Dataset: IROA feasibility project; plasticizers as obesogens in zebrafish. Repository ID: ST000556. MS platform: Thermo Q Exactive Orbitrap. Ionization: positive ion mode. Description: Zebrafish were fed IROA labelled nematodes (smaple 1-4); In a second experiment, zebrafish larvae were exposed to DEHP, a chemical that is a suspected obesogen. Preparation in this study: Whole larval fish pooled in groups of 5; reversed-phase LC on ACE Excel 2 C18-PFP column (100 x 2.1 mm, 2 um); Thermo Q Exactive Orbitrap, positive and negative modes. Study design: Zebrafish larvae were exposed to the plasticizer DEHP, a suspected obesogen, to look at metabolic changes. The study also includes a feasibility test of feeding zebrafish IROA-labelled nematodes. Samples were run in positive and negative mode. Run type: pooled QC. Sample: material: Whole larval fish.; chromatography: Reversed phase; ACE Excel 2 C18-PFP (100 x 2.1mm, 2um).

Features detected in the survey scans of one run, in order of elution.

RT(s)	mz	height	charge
265	162.007	1.1e5	-
265	200.972	6.5e4	-
265	97.029	6.7e4	-
266	88.076	1.2e5	-
267	138.986	1.0e5	-
268	125.003	5.5e4	-
269	163.965	4.4e4	-
274	172.977	5.2e4	-
277	88.076	1.2e5	-
280	106.992	5.1e4	-
280	116.966	1.7e5	-
281	134.986	3.6e4	-
282	120.981	1.7e5	-
282	165.982	3.7e4	-
286	137.987	1.2e5	-
286	88.076	1.2e5	-
286	104.045	3.7e4	-
290	90.020	6.8e4	-
291	88.525	1.0e5	-
291	79.520	8.4e4	-
291	104.523	4.9e4	-
291	102.021	4.1e4	-
291	93.015	4.0e4	-
291	102.535	3.8e4	-
291	99.055	6.0e4	1
294	101.034	3.3e4	-
296	147.989	3.9e4	-
297	79.520	7.1e4	-
298	99.003	7.4e4	-
299	167.977	1.1e5	-
299	88.076	1.2e5	-
300	140.996	3.8e4	-
303	79.520	6.9e4	-
303	187.986	9.5e4	-
304	148.976	2.9e5	-
304	88.076	1.2e5	-
304	145.000	4.8e4	-
304	118.942	3.6e4	-
305	144.961	3.2e4	-
308	105.003	5.1e4	-
311	190.002	5.7e4	-
312	160.973	4.5e4	-
312	166.986	8.0e4	-
312	97.028	6.7e4	-
313	88.076	1.0e5	-
315	121.072	1.1e5	-
316	143.959	9.1e4	-
318	92.010	3.7e4	-
320	152.997	3.2e4	-
322	79.520	6.0e4	-
323	161.969	9.7e4	-
326	126.998	4.8e4	-
326	252.090	3.6e4	-
326	88.076	1.2e5	-
326	142.962	4.4e4	-
327	226.974	3.6e4	-
328	79.520	6.8e4	-
330	97.028	6.2e4	-
333	79.520	6.5e4	-
334	97.028	5.9e4	-
337	186.980	9.9e4	-
337	82.537	9.0e4	-
337	126.027	5.0e4	-
338	79.520	7.1e4	-
339	82.537	1.3e5	-
340	88.076	1.1e5	-
341	353.124	1.0e5	1
341	227.114	5.3e4	-
342	101.034	3.3e4	-
343	184.985	2.4e5	-
344	183.988	8.0e4	-
344	151.035	1.6e5	-
345	89.035	1.2e5	-
345	122.547	4.0e4	-
346	180.990	8.7e4	-
346	176.013	4.0e4	-
346	129.051	3.6e4	-
347	150.014	1.3e5	-
347	88.076	1.2e5	-
350	83.022	2.4e5	-
350	88.076	1.2e5	-
351	83.038	3.5e4	-
353	83.022	1.9e5	-
353	88.076	1.2e5	-
354	211.002	5.8e4	-
354	158.003	1.8e5	-
354	79.520	8.1e4	-
355	195.968	9.5e4	-
355	83.022	1.8e5	-
355	134.045	1.3e5	-
356	83.037	4.6e4	-
356	82.022	3.8e4	-
357	76.039	4.9e4	-
358	82.022	3.7e4	-
359	224.127	5.1e4	-
361	83.022	1.4e5	-
361	83.037	5.0e4	-
362	88.076	1.2e5	-
362	202.179	1.2e5	1
362	77.998	3.6e4	-
362	83.022	1.4e5	-
362	122.547	9.0e4	-
363	172.956	5.0e4	-
363	103.050	6.9e4	-
365	157.083	1.2e5	1
366	83.037	5.2e4	-
366	90.977	8.4e4	-
367	122.547	1.3e5	-
367	83.022	1.0e5	-
367	82.022	4.5e4	-
367	79.520	7.6e4	-
367	77.998	4.3e4	-
369	302.113	8.4e4	1
370	83.037	5.0e4	-
370	77.998	4.2e4	-
371	155.986	3.6e4	-
372	88.521	5.4e4	-
372	87.004	4.6e4	-
373	122.547	3.1e5	-
373	70.514	3.4e4	-
373	85.076	8.3e4	-
373	83.536	7.8e4	-
373	90.550	4.8e4	-
373	88.039	4.5e4	-
374	82.022	5.5e4	-
374	77.999	5.0e4	-
374	92.522	2.3e5	-
374	156.138	4.7e4	-
375	85.076	8.1e4	-
375	89.507	9.7e4	-
375	367.139	3.0e5	1
375	129.066	8.7e4	-
375	97.991	4.9e4	-
375	99.557	3.3e4	-
375	241.128	1.7e5	-
375	173.084	9.8e4	2
375	79.520	8.1e4	-
375	116.071	7.2e4	-
375	102.055	7.2e4	-
375	76.039	5.1e4	-
376	345.158	2.0e5	1
376	108.536	6.6e4	-
376	108.518	5.7e4	-
376	100.039	3.7e4	-
376	133.097	3.3e4	-
376	194.088	2.7e5	-
376	85.076	8.0e4	-
376	177.957	7.9e4	-
376	167.083	7.8e4	-
376	162.002	6.6e4	-
376	111.541	6.0e4	-
376	250.038	4.7e4	-
376	90.506	3.3e4	-
376	125.097	2.9e5	-
376	131.081	2.9e5	-
376	155.079	2.9e5	1
376	109.074	2.5e5	-
376	137.069	1.7e5	-
376	186.956	1.4e5	-
376	149.059	1.3e5	1
376	173.103	1.3e5	-
376	188.068	1.2e5	1
376	256.058	8.6e4	-
376	113.069	7.9e4	-
376	132.004	7.4e4	-
376	170.100	7.3e4	-
376	161.002	7.3e4	-
376	202.179	6.0e4	-
376	118.050	5.5e4	-
376	97.074	4.6e4	-
376	107.049	4.4e4	-
376	216.070	3.8e4	-
376	131.049	8.9e4	1
376	103.054	8.5e4	-
376	100.529	4.7e4	-
376	163.997	4.5e4	-
377	75.055	5.9e4	-
377	113.963	3.0e5	-
377	164.994	7.9e4	-
377	104.070	3.6e4	-
377	79.520	7.7e4	-
377	99.504	3.6e4	-
378	99.526	3.5e4	-
378	77.999	5.5e4	-
378	190.993	7.6e4	-
378	156.042	3.0e5	-
378	82.022	5.7e4	-
378	90.550	3.7e4	-
379	83.037	5.7e4	-
380	119.001	7.9e4	-
380	173.078	3.5e4	-
380	126.027	3.4e4	-
381	122.547	2.0e5	-
381	131.974	6.3e4	-
382	70.514	3.5e4	-
382	255.071	6.6e4	-
382	133.032	5.1e4	-
383	110.522	3.9e4	-
383	146.981	4.2e4	-
384	91.524	7.7e4	-
